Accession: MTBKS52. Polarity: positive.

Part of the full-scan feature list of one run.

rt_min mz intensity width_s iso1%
13.54 154.963 1.2e1 7 -
13.55 483.273 5.4e1 4 -
13.55 165.989 1.5e1 4 -
13.56 633.408 1.7e1 5 -
13.56 117.959 1.5e1 2 -
13.56 300.976 1.2e1 5 -
13.56 290.608 3.6e1 9 -
13.56 464.201 2.7e1 7 -
13.56 889.526 1.8e1 5 -
13.56 165.985 1.7e1 8 -
13.56 101.508 1.2e1 7 -
13.57 184.983 5.5e1 5 -
13.58 541.173 3.3e1 6 -
13.59 115.964 2.9e1 13 -
13.59 580.203 1.7e1 2 -
13.59 466.405 1.7e1 6 -
13.59 966.496 1.6e1 3 -
13.60 336.324 5.7e1 6 -
13.60 338.272 2.1e1 4 -
13.61 117.962 1.6e1 2 -
13.61 529.382 4.4e1 9 -
13.61 443.327 2.7e1 4 -
13.61 284.913 1.4e1 5 -
13.62 888.520 2.1e1 6 -
13.62 145.958 1.9e1 9 -
13.63 491.269 4.2e1 6 -
13.63 113.964 2.1e1 19 -
13.65 101.505 1.3e1 7 -
13.66 473.263 3.0e1 6 -
13.67 509.275 3.4e1 4 -
13.67 115.966 3.3e1 12 -
13.67 243.887 2.9e1 4 -
13.67 422.369 1.9e1 7 -
13.67 543.184 1.5e1 4 -
13.67 467.253 1.4e1 4 -
13.67 270.097 6.7e1 11 -
13.67 302.975 5.7e1 9 -
13.67 448.250 4.9e1 6 -
13.68 464.207 1.2e1 5 -
13.69 917.508 2.1e1 6 -
13.69 1021.441 1.9e1 6 -
13.69 142.987 1.7e1 6 -
13.69 156.989 1.5e1 5 -
13.70 966.544 2.8e1 5 -
13.70 542.186 1.9e1 6 -
13.70 538.200 1.4e1 5 -
13.71 270.093 6.1e1 11 -
13.71 184.984 5.6e1 7 -
13.71 271.094 3.4e1 11 -
13.71 100.012 1.6e1 3 -
13.71 685.115 1.2e1 11 -
13.72 448.258 5.2e1 4 -
13.72 243.883 3.4e1 5 -
13.72 616.415 1.3e1 6 -
13.72 540.186 3.7e1 5 -
13.73 542.175 2.2e1 10 -
13.73 270.591 2.1e1 3 -
13.73 1021.426 1.8e1 10 -
13.74 965.525 6.4e1 10 44
13.74 337.269 4.4e1 4 -
13.74 182.962 2.4e1 3 -
13.74 145.954 1.8e1 5 -
13.75 304.970 2.8e1 5 -
13.75 947.517 1.5e1 5 -
13.75 987.496 1.3e1 7 -
13.76 277.216 5.1e1 5 -
13.76 417.238 3.7e1 8 -
13.76 1023.424 1.1e1 5 -
13.77 448.251 4.8e1 8 -
13.77 506.262 3.2e1 4 -
13.77 186.969 3.0e1 4 -
13.77 1023.442 1.5e1 6 -
13.77 300.979 1.5e1 3 -
13.78 541.180 5.3e1 9 -
13.78 165.986 1.8e1 6 -
13.78 473.268 2.4e1 3 -
13.79 302.979 5.4e1 3 -
13.79 184.988 4.9e1 6 -
13.79 337.327 3.9e1 4 -
13.79 137.964 1.3e1 3 -
13.80 290.609 4.2e1 6 -
13.80 291.605 2.9e1 6 -
13.80 110.018 2.3e1 5 -
13.80 377.311 1.9e1 3 -
13.80 158.959 1.9e1 4 -
13.80 506.250 1.8e1 4 -
13.80 563.374 1.2e1 4 -
13.81 182.962 3.1e1 4 -
13.83 422.386 1.5e1 4 -
13.83 457.231 1.5e1 4 -
13.83 517.367 1.8e1 6 -
13.84 512.408 2.5e1 5 -
13.85 140.993 3.6e1 5 -
13.85 341.357 2.3e1 5 -
13.85 223.991 2.1e1 5 -
13.85 304.969 1.7e1 4 -
13.85 616.385 1.2e1 9 -
13.86 186.976 3.2e1 5 -
13.86 245.877 2.1e1 6 -
13.88 280.266 2.4e1 4 -
13.88 746.552 1.5e1 7 -
13.89 452.393 3.2e1 7 -
13.89 364.339 2.3e1 5 -
13.89 115.967 3.2e1 8 -
13.89 424.358 2.9e1 3 -
13.89 145.950 2.3e1 7 -
13.89 165.989 1.4e1 4 -
13.90 408.357 4.7e1 3 -
13.91 140.997 4.1e1 8 -
13.91 417.242 3.2e1 3 -
13.91 438.375 1.6e1 10 -
13.92 110.019 2.2e1 17 -
13.93 350.326 1.2e1 6 -
13.94 113.962 1.6e1 12 -
13.94 114.014 1.1e1 16 -
13.94 141.956 2.2e1 3 -
13.95 184.985 6.0e1 17 -
13.95 141.984 3.8e1 4 -
13.95 113.017 3.3e1 10 -
13.97 138.975 1.4e1 6 -
13.98 142.987 2.2e1 5 -
13.98 256.905 1.2e1 6 -
13.99 115.964 3.1e1 7 -
13.99 615.409 2.1e1 4 -
13.99 878.640 1.7e1 4 -
14.00 165.986 1.3e1 8 -
14.00 143.960 6.2e1 30 -
14.01 140.998 4.5e1 4 -
14.01 243.884 4.3e1 9 -
14.01 263.235 2.1e1 3 -
14.02 599.402 4.0e1 7 -
14.02 417.246 3.1e1 4 -
14.02 633.396 2.4e1 4 -
14.02 550.389 2.2e1 3 -
14.04 141.985 3.6e1 5 -
14.05 617.406 4.2e1 5 -
14.05 615.399 2.8e1 4 -
14.06 140.994 4.3e1 5 -
14.06 186.980 3.3e1 10 -
14.06 141.951 2.1e1 6 -
14.06 834.597 1.2e1 5 -
14.07 241.882 1.9e1 4 -
14.07 101.006 1.4e1 6 -
14.07 795.548 1.3e1 3 -
14.08 110.015 1.7e1 4 -
14.09 264.241 1.5e1 3 -
14.10 115.967 2.8e1 22 -
14.10 145.952 2.1e1 5 -
14.10 790.599 1.7e1 6 -
14.11 142.985 1.9e1 4 -
14.11 206.100 1.4e1 4 -
14.11 417.236 2.2e1 7 -
14.11 264.235 1.7e1 4 -
14.12 245.225 3.0e1 6 -
14.12 422.382 1.5e1 4 -
14.13 355.282 5.8e1 4 -
14.13 339.154 2.1e1 2 -
14.14 452.378 4.1e1 8 -
14.16 245.880 2.2e1 4 -
14.16 397.376 4.7e1 7 -
14.16 100.012 1.7e1 6 -
14.18 333.145 6.5e1 4 -
14.18 610.362 3.9e1 3 -
14.18 281.231 2.1e1 6 -
14.18 123.116 2.0e1 6 -
14.18 341.154 1.2e1 4 -
14.19 437.057 1.6e1 2 -
14.20 616.408 4.1e1 8 -
14.20 658.509 1.7e1 4 -
14.20 466.391 1.5e1 3 -
14.20 284.914 1.5e1 3 -
14.21 101.070 3.8e1 12 -
14.21 182.965 2.9e1 13 -
14.21 1046.600 2.7e1 3 -
14.21 137.129 1.8e1 4 -
14.21 109.101 1.7e1 5 -
14.22 112.516 3.2e1 16 -
14.22 617.410 4.1e1 4 -
14.22 269.081 2.2e1 10 -
14.22 223.987 2.1e1 9 -
14.22 284.908 2.1e1 5 -
14.23 385.693 3.1e1 3 -
14.25 749.416 4.2e1 4 -
14.25 625.320 2.7e1 5 -
14.25 114.013 1.2e1 3 -
14.26 742.489 6.5e1 4 -
14.26 693.452 5.8e1 9 -
14.26 815.385 4.6e1 7 -
14.26 667.389 2.3e1 2 -
14.26 386.187 2.3e1 3 -
14.26 736.440 2.2e1 7 -
14.26 505.358 2.1e1 6 -
14.26 831.293 2.1e1 8 -
14.26 625.814 1.9e1 4 -
14.27 813.379 7.0e1 7 -
14.27 764.360 2.0e1 4 -
14.27 707.401 2.4e1 4 -
14.27 627.340 2.3e1 4 40
14.27 750.420 1.7e1 7 -
14.28 539.184 5.4e1 5 -
